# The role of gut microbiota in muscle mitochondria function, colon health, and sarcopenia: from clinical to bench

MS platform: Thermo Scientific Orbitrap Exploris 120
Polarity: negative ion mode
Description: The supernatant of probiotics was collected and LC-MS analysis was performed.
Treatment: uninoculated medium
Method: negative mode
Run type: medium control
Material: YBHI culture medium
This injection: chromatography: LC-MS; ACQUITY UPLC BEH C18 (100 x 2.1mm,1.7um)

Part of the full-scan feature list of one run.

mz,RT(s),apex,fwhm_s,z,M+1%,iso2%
209.1,172,2.9e5,6,-,-,-
573.3,172,2.8e5,4,-,-,-
313.1,172,2.4e5,7,-,-,-
200.1,172,2.1e6,3,-,-,-
142.1,172,1.5e6,3,-,-,-
100.0,172,1.2e6,3,-,-,-
102.0,172,1.1e6,7,-,-,-
599.3,172,6.9e5,5,1,53,-
404.2,172,5.4e5,5,-,-,-
230.0,172,3.9e5,4,-,-,-
198.1,172,2.0e5,13,-,-,-
195.1,172,1.4e5,8,-,-,-
348.1,173,9.5e5,3,-,-,-
602.3,173,6.5e5,4,-,-,-
774.5,173,2.0e5,4,-,-,-
425.2,174,2.9e6,9,1,20,-
270.1,174,1.6e6,3,-,-,-
313.2,174,4.7e5,4,-,-,-
543.3,174,3.9e5,3,-,-,-
628.3,174,3.2e5,3,-,-,-
574.3,174,2.5e6,6,-,-,-
527.2,174,1.4e6,3,-,-,-
556.3,174,1.2e6,5,1,34,-
409.2,174,1.2e6,3,1,32,-
601.3,174,4.9e5,3,-,-,-
597.3,174,2.4e5,9,-,-,-
576.3,174,1.8e5,5,-,-,-
386.2,175,1.2e6,4,-,-,-
480.2,175,5.0e5,4,-,-,-
466.2,175,4.8e5,5,-,-,-
243.1,175,3.5e5,13,-,-,-
337.1,175,2.8e5,5,-,-,-
176.1,176,2.7e6,4,-,-,-
293.2,176,1.1e6,5,-,-,-
448.2,176,1.1e6,4,-,-,-
559.3,176,1.1e6,3,-,-,-
338.2,176,9.8e5,6,-,-,-
141.0,176,9.4e5,18,-,-,-
585.3,176,7.3e5,3,-,-,-
478.2,176,6.4e5,8,-,-,-
645.3,176,5.9e5,4,-,-,-
583.3,176,5.5e5,5,-,-,-
495.3,176,5.0e5,3,-,-,-
547.3,176,3.7e5,4,-,-,-
707.3,176,3.6e5,8,-,-,-
346.1,176,3.1e6,3,-,-,-
273.1,176,2.1e6,3,-,-,-
501.3,176,1.6e6,5,1,22,-
512.3,176,1.2e6,4,-,-,-
256.1,176,5.6e5,3,-,-,-
242.1,176,4.9e5,5,-,-,-
332.1,176,4.5e5,3,-,-,-
438.2,177,3.0e6,3,-,-,-
378.2,177,3.0e6,3,-,-,-
517.3,177,2.5e6,3,-,-,-
291.1,177,2.4e6,3,1,15,-
193.0,177,2.2e6,5,1,10,-
566.3,177,2.2e6,3,1,29,-
321.1,177,2.1e6,4,-,-,-
218.1,177,1.7e6,5,-,-,-
373.2,177,1.7e6,3,-,-,-
366.1,177,1.6e6,3,-,-,-
390.2,177,1.6e6,3,-,-,-
462.3,177,1.5e6,3,1,29,-
441.2,177,1.3e6,11,-,-,-
310.2,177,1.2e6,5,-,-,-
471.2,177,1.2e6,6,-,-,-
240.1,177,1.1e6,3,-,-,-
157.0,177,1.1e6,3,-,-,-
315.2,177,1.0e6,3,-,-,-
577.3,177,1.0e6,2,1,31,-
491.2,177,8.2e5,3,-,-,-
647.3,177,8.1e5,3,-,-,-
85.0,177,8.0e5,10,-,-,-
335.1,177,7.8e5,7,-,-,-
533.3,177,7.6e5,5,1,20,-
461.2,177,7.4e5,3,-,-,-
316.1,177,7.0e5,5,-,-,-
598.2,177,6.7e5,3,-,-,-
229.1,177,6.6e5,3,-,-,-
387.2,177,6.5e5,5,-,-,-
558.3,177,6.4e5,3,-,-,-
196.1,177,6.2e5,3,-,-,-
333.1,177,4.5e5,4,-,-,-
185.1,177,4.1e5,10,-,-,-
191.0,177,2.9e5,7,-,-,-
287.1,177,2.9e5,6,-,-,-
521.2,177,2.9e5,5,-,-,-
591.3,177,2.5e5,5,-,-,-
643.3,177,2.5e5,6,-,-,-
532.2,177,2.5e5,4,-,-,-
91.0,177,2.0e5,9,-,-,-
531.2,177,1.7e5,5,-,-,-
143.0,178,2.2e6,10,-,-,-
170.0,178,1.3e6,6,-,-,-
118.1,178,1.2e6,3,-,-,-
424.2,178,1.1e6,3,-,-,-
503.3,178,1.0e6,3,-,-,-
239.1,178,9.9e5,10,-,-,-
433.2,178,8.4e5,5,-,-,-
